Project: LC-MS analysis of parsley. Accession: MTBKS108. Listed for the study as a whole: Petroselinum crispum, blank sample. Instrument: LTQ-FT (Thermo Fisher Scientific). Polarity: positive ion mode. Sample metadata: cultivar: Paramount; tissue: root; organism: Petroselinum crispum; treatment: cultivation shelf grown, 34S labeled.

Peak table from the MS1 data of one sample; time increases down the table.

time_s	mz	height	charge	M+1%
4605	518.3238	5.8e4	-	-
4613	391.1386	3.2e4	1	19
4615	495.1623	1.1e5	1	27
4615	373.1280	8.5e4	1	21
4615	490.2070	7.8e4	1	28
4615	983.3100	6.9e4	1	49
4615	511.1364	5.5e4	1	24
4615	845.3014	5.1e4	1	46
4617	407.2539	4.8e4	1	22
4628	700.3425	5.9e4	1	33
4628	471.7563	2.7e4	2	42
4634	435.2487	3.5e4	1	32
4641	668.2647	4.1e4	1	35
4645	696.4163	5.8e4	1	37
4647	679.3897	7.8e4	1	36
4653	939.3227	4.5e4	1	60
4668	403.2225	3.2e4	1	24
4678	435.2487	3.8e4	-	-
4681	441.2361	3.4e4	1	29
4688	614.2796	4.1e4	-	-
4688	552.8537	3.4e4	-	-
4688	691.0605	3.3e4	-	-
4689	420.2574	5.3e4	-	-
4689	614.2637	4.0e4	-	-
4689	552.8418	3.4e4	-	-
4689	435.2490	2.9e4	-	-
4691	457.2101	3.3e4	1	22
4692	896.5413	4.1e4	1	36
4692	479.2870	3.7e4	-	-
4693	1253.4406	3.6e4	1	78
4693	552.8636	3.4e4	-	-
4695	614.2909	4.3e4	-	-
4696	691.0738	3.3e4	-	-
4698	836.5200	6.0e4	1	48
4701	614.3096	2.8e4	-	-
4703	417.1909	4.5e4	1	25
4703	614.3011	3.2e4	-	-
4703	552.8736	2.8e4	-	-
4703	691.0863	2.7e4	-	-
4715	440.2770	2.7e4	1	22
4723	1251.4217	5.9e4	1	63
4728	842.4052	2.9e4	1	52
4734	614.3085	3.0e4	-	-
4735	419.2174	4.5e4	1	30
4742	467.2749	1.1e5	1	23
4744	672.4163	7.1e4	1	29
4744	637.3794	4.7e4	1	31
4766	1251.4229	4.5e4	-	-
4770	1060.4005	4.2e4	1	58
4771	1058.4638	9.6e4	1	64
4774	614.3047	3.2e4	-	-
4774	337.2736	2.7e4	1	18
4776	955.5798	5.7e4	1	54
4793	435.2488	4.6e4	1	24
4795	635.4416	3.6e4	1	41
4797	826.4104	1.1e5	1	43
4797	1252.4255	3.3e4	1	50
4803	937.3069	2.9e4	1	62
4816	856.4217	4.1e4	1	52
4829	437.2644	2.7e4	1	22
4831	826.4105	8.6e4	1	47
4831	421.2695	4.4e4	1	27
4833	635.4416	7.3e4	1	36
4837	605.4312	3.9e4	1	42
4837	532.3479	3.2e4	1	38
4839	497.3107	4.8e4	1	28
4841	1003.4370	9.7e4	1	53
4843	276.1957	4.9e4	1	25
4852	327.2713	2.8e4	-	-
4854	655.3897	5.3e4	1	34
4854	1251.4218	4.5e4	1	75
4854	672.4163	3.2e4	1	30
4858	635.4416	9.5e4	1	43
4882	614.2843	3.1e4	-	-
4882	691.0665	2.7e4	-	-
4883	691.0809	3.5e4	-	-
4883	552.8680	3.2e4	-	-
4885	614.3029	4.5e4	-	-
4885	184.0729	2.7e4	-	-
4886	614.2948	3.8e4	-	-
4886	558.2964	3.1e4	1	30
4886	1067.1364	3.0e4	-	-
4888	681.4068	5.5e4	1	34
4889	184.0734	3.8e4	-	-
4890	798.9815	2.8e4	-	-
4892	1039.6173	7.1e4	1	55
4893	614.3207	4.8e4	-	-
4893	1066.6346	3.1e4	1	76
4895	552.8750	3.9e4	-	-
4895	691.0910	3.8e4	-	-
4897	552.8908	4.4e4	-	-
4897	539.3139	3.6e4	2	52
4897	502.6280	2.9e4	-	-
4899	635.4425	3.8e4	1	53
4900	419.2178	4.4e4	1	23
4900	542.3222	4.2e4	-	-
4900	614.2808	4.0e4	-	-
4900	552.8556	3.6e4	-	-
4912	690.2988	4.6e4	1	36
4912	517.1858	3.3e4	1	29
4912	614.2941	3.0e4	-	-
4912	552.8660	2.7e4	-	-
4925	327.2713	3.0e4	-	-
4937	482.3239	7.2e4	1	24
4939	956.3491	5.8e4	1	57
4939	203.0332	4.5e4	-	-
4942	614.2858	3.2e4	-	-
4942	691.0746	3.0e4	-	-
4942	552.8597	3.0e4	-	-
4947	789.8121	3.1e4	-	-
4949	244.0603	7.7e4	-	-
4949	614.3020	6.0e4	-	-
4951	552.8670	3.2e4	-	-
4951	614.2935	3.1e4	-	-
4952	691.0891	5.3e4	-	-
4952	502.6141	3.4e4	-	-
4954	560.1587	3.3e4	2	86
4957	327.2712	4.0e4	1	20
4957	1382.1572	3.2e4	-	-
4958	843.0972	5.2e4	-	-
4958	562.0730	5.0e4	-	-
4958	561.1962	4.0e4	-	-
4958	518.8378	2.7e4	-	-
4959	272.0996	6.9e4	-	-
4959	552.8895	6.6e4	-	-
4959	519.2121	6.4e4	-	-
4959	502.6312	4.4e4	-	-
4959	675.7504	4.0e4	-	-
4959	673.2214	3.6e4	-	-
4959	518.4639	3.4e4	-	-
4959	583.3812	3.3e4	1	44
4959	481.1345	3.2e4	-	-
4959	1122.3599	3.1e4	-	-
4959	847.0673	2.7e4	-	-
4961	614.3153	7.1e4	-	-
4961	1124.1132	4.2e4	-	-
4961	1120.6119	4.0e4	-	-
4961	502.6214	3.9e4	-	-
4961	1127.6366	3.5e4	-	-
4961	789.8253	3.5e4	-	-
4961	341.2505	3.3e4	-	-
4961	373.2422	3.0e4	1	36
4962	691.0997	6.2e4	-	-
4962	685.5329	5.5e4	1	44
4962	747.0890	4.0e4	-	-
4962	748.6435	3.5e4	-	-
4962	394.9194	3.3e4	-	-
4963	614.2831	5.0e4	-	-
4963	552.8557	4.7e4	-	-
4963	691.0648	4.4e4	-	-
4966	614.3260	4.0e4	-	-
4967	614.2971	6.1e4	-	-
4967	691.0892	5.2e4	-	-
4967	750.2046	4.6e4	-	-
4967	1382.1309	3.2e4	-	-
4967	502.6115	3.0e4	-	-
4969	341.2504	2.7e4	-	-
4970	552.8664	2.9e4	-	-
4971	614.3082	6.9e4	-	-
4971	552.8778	5.9e4	-	-
4971	322.2374	5.0e4	1	19
4971	356.2217	3.9e4	1	24
4973	327.2713	3.8e4	-	-
4974	614.3200	5.4e4	-	-
4976	502.6285	2.9e4	-	-
4978	832.6253	7.1e4	1	53
4981	824.4157	1.0e5	1	44
4981	614.3286	4.6e4	-	-
4981	552.9011	3.8e4	-	-
4982	598.3172	6.5e4	1	21
4982	341.2507	2.9e4	-	-
4985	301.1798	7.5e4	-	-
4985	552.8923	4.1e4	-	-
4985	691.1040	3.7e4	-	-
4988	241.1588	5.4e4	1	22
4988	520.3522	4.0e4	-	-
4988	241.1575	3.0e4	1	22
4993	552.8765	3.1e4	-	-
4996	344.2219	4.1e4	1	21
4996	614.2856	3.0e4	-	-
4996	968.6003	2.9e4	1	64
4998	552.8622	3.2e4	-	-
4998	691.0715	3.1e4	-	-
4999	614.2940	3.7e4	-	-
4999	552.8693	2.8e4	-	-
5001	956.3498	3.1e4	1	58
5010	691.0799	2.9e4	-	-
5012	614.2863	2.8e4	-	-
5013	327.2713	3.1e4	-	-
5017	329.2222	6.5e4	1	20
5017	503.1700	3.7e4	1	31
5018	454.2839	3.4e4	-	-
5018	614.3082	2.9e4	-	-
5023	907.5787	5.0e4	1	44
5025	614.3196	2.8e4	-	-
5029	902.5522	7.3e4	1	51
5029	614.2907	2.7e4	-	-
5034	327.2713	3.5e4	1	9
5034	747.4695	2.9e4	1	49
5043	775.4641	3.2e4	1	41
